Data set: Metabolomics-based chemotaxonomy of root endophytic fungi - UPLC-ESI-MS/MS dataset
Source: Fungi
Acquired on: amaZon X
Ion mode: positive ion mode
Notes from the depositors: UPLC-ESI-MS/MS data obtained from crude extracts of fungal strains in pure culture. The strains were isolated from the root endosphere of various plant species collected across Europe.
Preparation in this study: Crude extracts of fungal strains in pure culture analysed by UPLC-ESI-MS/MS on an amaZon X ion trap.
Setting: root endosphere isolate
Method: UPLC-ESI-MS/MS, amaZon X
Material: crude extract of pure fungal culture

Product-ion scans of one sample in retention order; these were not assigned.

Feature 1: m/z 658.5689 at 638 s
643.2123,59; 642.3010,36; 641.3398,163; 599.7406,41; 597.3026,69; 576.9594,51; 575.0409,89; 512.2408,59; 494.0846,34; 461.1427,65; 460.1667,76; 459.0307,999; 458.7421,132; 438.4281,42; 432.9905,50; 416.9288,50; 415.9166,35; 414.9944,95; 386.1782,41; 383.8971,54; 370.9733,133; 309.0092,42

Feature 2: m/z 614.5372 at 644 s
597.2540,135; 596.3418,74; 595.3678,87; 569.3948,41; 531.0659,64; 421.2094,51; 416.0794,63; 415.8469,36; 415.0076,999; 396.9222,31; 375.9907,41; 371.0004,113; 338.9908,34; 309.0228,47; 239.0699,38

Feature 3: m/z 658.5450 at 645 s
642.4037,85; 641.3629,264; 641.1188,134; 640.2999,209; 636.4908,150; 607.3031,62; 587.1785,110; 574.9546,73; 560.3976,119; 552.8037,101; 536.1479,58; 522.2555,75; 459.9280,88; 459.1065,999; 420.6845,111; 371.0872,116; 347.0822,81; 341.9595,58; 327.0224,67; 319.0456,95; 282.9161,104; 235.8661,68

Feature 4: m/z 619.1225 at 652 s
602.5222,529; 585.3088,535; 565.2405,521; 563.2717,512; 562.3031,670; 538.3365,642; 537.2185,487; 536.9758,962; 498.1469,934; 458.0609,474; 408.9839,421; 405.9748,578; 391.0844,561; 376.9598,503; 361.9904,407; 360.9733,574; 336.0461,652; 314.3042,685; 313.1561,999; 307.8968,483; 246.0843,509; 184.0220,422

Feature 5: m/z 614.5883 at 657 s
599.1433,70; 598.2855,250; 597.2619,999; 596.2943,53; 554.3195,54; 531.0312,37; 509.1582,98; 414.9966,121; 314.8232,50; 314.2114,32; 314.0649,39; 313.1332,49; 311.2113,30; 271.0065,52; 264.9650,50

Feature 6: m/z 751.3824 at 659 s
735.4614,311; 733.5732,252; 731.6169,258; 716.3715,275; 715.2408,204; 710.9697,318; 710.1484,999; 709.1881,734; 705.4638,264; 694.2239,225; 691.9598,295; 669.3925,307; 668.9272,594; 633.1474,221; 631.2537,277; 598.3973,209; 572.6469,400; 556.8033,206; 553.4043,243; 511.0843,225; 488.2715,352; 467.3028,238

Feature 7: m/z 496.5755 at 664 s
373.0117,43; 372.0715,226; 371.0653,999; 370.0902,61; 357.0159,250; 356.0192,544; 318.0327,70; 317.0400,226; 316.0769,38; 302.0468,71; 281.0568,58; 280.0399,252; 225.9756,38; 195.0130,35

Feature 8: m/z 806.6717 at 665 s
647.1902,50; 646.2193,410; 645.2505,999; 546.1232,112; 545.1201,344; 401.9986,48; 385.9939,34; 384.9809,167; 383.9925,668; 283.9612,36; 265.9439,98

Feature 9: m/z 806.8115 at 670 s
647.2438,67; 646.1896,351; 645.2215,999; 546.1201,114; 545.1063,283; 402.0106,42; 384.9595,145; 383.9885,562; 283.9745,31; 265.9669,83

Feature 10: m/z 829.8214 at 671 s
786.2628,139; 785.3015,439; 784.9160,37; 784.3301,999; 756.3065,37; 541.0840,148; 523.0915,43; 495.0007,41; 261.9798,199; 243.9795,161

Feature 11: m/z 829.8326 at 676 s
808.0624,47; 786.3497,98; 785.3104,495; 784.3168,999; 756.2884,31; 749.2734,199; 667.2905,84; 543.0985,46; 540.9530,92; 540.7448,60; 524.0735,36; 523.0402,69; 494.8770,36; 261.9718,268; 243.9333,140

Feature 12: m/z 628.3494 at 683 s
611.4038,62; 611.1655,62; 610.8365,63; 601.2914,69; 597.3677,95; 590.9597,89; 587.7108,55; 567.4592,53; 552.2716,57; 546.0414,55; 545.8103,53; 544.9908,120; 542.6473,95; 505.3363,49; 488.1467,64; 439.4281,83; 417.1164,102; 415.9738,92; 415.0358,999; 354.1466,54; 310.9705,104; 227.9281,95

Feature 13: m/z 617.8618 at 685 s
616.3485,74; 602.1146,502; 601.2178,999; 600.2058,84; 571.1639,108; 545.2424,118; 536.9562,107; 499.1866,154; 497.1002,98; 487.2607,61; 466.9592,120; 431.2752,70; 430.9614,69; 383.0540,63; 367.1666,90; 366.0416,138; 354.2039,110; 339.0529,72; 337.0610,94; 334.9450,163; 251.0846,63; 198.9280,64

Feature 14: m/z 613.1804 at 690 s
597.2002,256; 579.0538,86; 578.3035,96; 552.0228,125; 550.3344,183; 533.3062,113; 532.0786,702; 531.0911,999; 530.5919,180; 529.8283,121; 485.9370,86; 478.1781,122; 469.2473,99; 465.0810,256; 463.2308,340; 461.0289,150; 415.0019,101; 396.9906,87; 391.0535,97; 343.1467,82; 266.7717,81; 262.8343,80

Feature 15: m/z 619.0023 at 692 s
603.1752,132; 602.1321,329; 601.1921,999; 538.2831,35; 499.2227,38; 486.1494,33; 485.0656,136; 361.0865,35

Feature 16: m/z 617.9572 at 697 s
602.1702,578; 601.1487,999; 600.4891,530; 598.4310,180; 581.2117,222; 558.2719,155; 545.1512,154; 536.9748,166; 534.9843,339; 482.9599,158; 480.8048,180; 466.9827,248; 457.2137,168; 446.8737,167; 440.9945,202; 362.0505,334; 361.0567,854; 341.1629,183; 340.1728,183; 339.0966,612; 335.1064,572; 313.1199,406

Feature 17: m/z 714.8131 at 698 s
698.3896,56; 697.4069,318; 696.9067,47; 696.3885,999; 695.4347,53; 671.4869,37; 667.1996,31; 666.3629,31; 642.4005,32; 641.4045,46; 641.2745,192; 640.9927,47; 640.3395,486; 631.1098,40; 629.9647,31; 575.4210,43; 559.0746,36; 457.1642,40; 435.0880,91; 434.1559,36; 401.0257,31; 366.0308,54

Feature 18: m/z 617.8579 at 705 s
616.1793,263; 601.3790,466; 601.0870,739; 599.7245,185; 581.0507,247; 571.1091,531; 551.1788,205; 536.9365,424; 536.0858,268; 535.7759,468; 517.2446,307; 514.1156,344; 500.3057,194; 499.2505,999; 489.9909,311; 484.1784,187; 449.0219,280; 446.1779,302; 413.1465,186; 361.0835,434; 336.8917,222; 235.0531,240

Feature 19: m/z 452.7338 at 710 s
313.2068,263; 312.2198,999; 311.1978,32; 310.1328,104; 184.1418,42; 172.1080,63

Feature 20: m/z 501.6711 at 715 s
484.8966,41; 443.0842,46; 420.9734,227; 420.0131,420; 419.0232,999; 417.6878,50; 375.8345,35; 338.9717,380; 337.9309,64; 336.9973,487

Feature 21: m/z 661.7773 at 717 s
644.3544,629; 631.3307,548; 617.3969,307; 610.8034,569; 607.3265,376; 607.0914,506; 594.1781,293; 581.1901,516; 580.0511,466; 579.1547,542; 562.0532,317; 551.1309,496; 547.0841,309; 543.2325,324; 530.3030,337; 498.0781,309; 495.1367,999; 438.8342,287; 405.0804,358; 404.2024,285; 335.8985,423; 333.9497,394

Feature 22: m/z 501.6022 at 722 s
478.2417,40; 444.7568,59; 439.0893,78; 420.9373,139; 420.0562,246; 419.7481,126; 418.9477,999; 418.1719,92; 411.0528,39; 408.4602,35; 352.0531,39; 339.1142,73; 338.9234,136; 338.0354,160; 336.9402,592; 336.3052,40; 335.0842,110; 315.9904,40; 268.9592,36; 237.8971,44; 207.1780,91; 195.8969,46

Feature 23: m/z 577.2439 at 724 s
575.3478,999; 557.8049,225; 548.3341,150; 544.2792,124; 534.8040,148; 518.3678,203; 515.2097,175; 496.1068,141; 495.0413,619; 493.1814,178; 477.1270,182; 433.1780,130; 427.0216,215; 411.8653,232; 284.9594,169; 281.3380,164; 270.0558,234; 265.1467,153; 253.0215,116; 244.7407,132; 239.1249,133; 191.8348,123

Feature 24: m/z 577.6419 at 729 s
497.0983,251; 496.0977,294; 495.1259,999

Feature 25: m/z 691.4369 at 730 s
674.3032,289; 673.4904,268; 645.0840,341; 633.5112,344; 619.3348,387; 611.0964,322; 609.1277,574; 591.2869,346; 577.1386,714; 564.2712,665; 563.2261,729; 550.3862,521; 549.2607,636; 545.3865,378; 477.1009,693; 462.9745,455; 462.1291,854; 457.2719,300; 363.0327,348; 349.9590,938; 335.9576,999; 283.1595,389

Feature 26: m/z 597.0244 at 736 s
581.2715,999; 580.3575,212; 579.2672,182; 578.2103,220; 577.3658,124; 540.2721,124; 514.9141,146; 493.4090,326; 492.3134,813; 463.2296,116; 455.0885,107; 444.1840,124; 416.1065,111; 396.1662,136; 371.0161,470; 352.9218,109; 347.0054,134; 340.0883,144; 312.0231,123; 263.9595,112; 257.8595,125; 257.2405,122

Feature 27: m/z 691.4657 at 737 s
673.3030,905; 647.2065,542; 646.8391,680; 645.2632,830; 610.1362,638; 609.1666,814; 608.0510,673; 604.3942,580; 577.2390,595; 576.1463,684; 571.3152,999; 559.0835,596; 558.1781,632; 547.1340,753; 459.2104,627; 435.1817,712; 393.1637,538; 363.0843,526; 336.9792,551; 317.1798,847; 311.2093,840; 259.0540,699

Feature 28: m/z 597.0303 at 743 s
595.2725,254; 581.3090,450; 580.1385,170; 577.4918,999; 563.2720,144; 552.3032,161; 549.1612,367; 495.0847,185; 468.1467,165; 457.9385,176; 457.1111,434; 445.0226,169; 439.4025,189; 400.0246,158; 387.1155,213; 330.0542,258; 329.1155,175; 315.9282,147; 313.0886,293; 312.3031,158; 299.9907,384; 278.9602,354

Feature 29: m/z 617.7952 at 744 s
601.4604,451; 599.3223,999; 571.1556,498; 570.1160,457; 561.5282,528; 537.1744,450; 535.2350,471; 534.2906,690; 533.8657,525; 531.1392,766; 517.2406,549; 516.3341,484; 511.1478,411; 500.2749,494; 458.9626,505; 457.1251,751; 441.1229,401; 435.2463,413; 361.0665,500; 336.8381,705; 292.1228,840; 291.1158,449

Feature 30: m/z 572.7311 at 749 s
564.1174,144; 555.3170,60; 554.0726,41; 553.6573,51; 550.2096,48; 526.1471,66; 514.1931,49; 491.0526,41; 474.2509,96; 470.2645,50; 470.1050,58; 469.2731,378; 468.2577,999; 427.0531,65; 399.2097,41; 392.2003,150; 390.1155,52; 365.0239,50; 359.3117,70; 341.0124,54; 288.0308,45; 199.1156,41
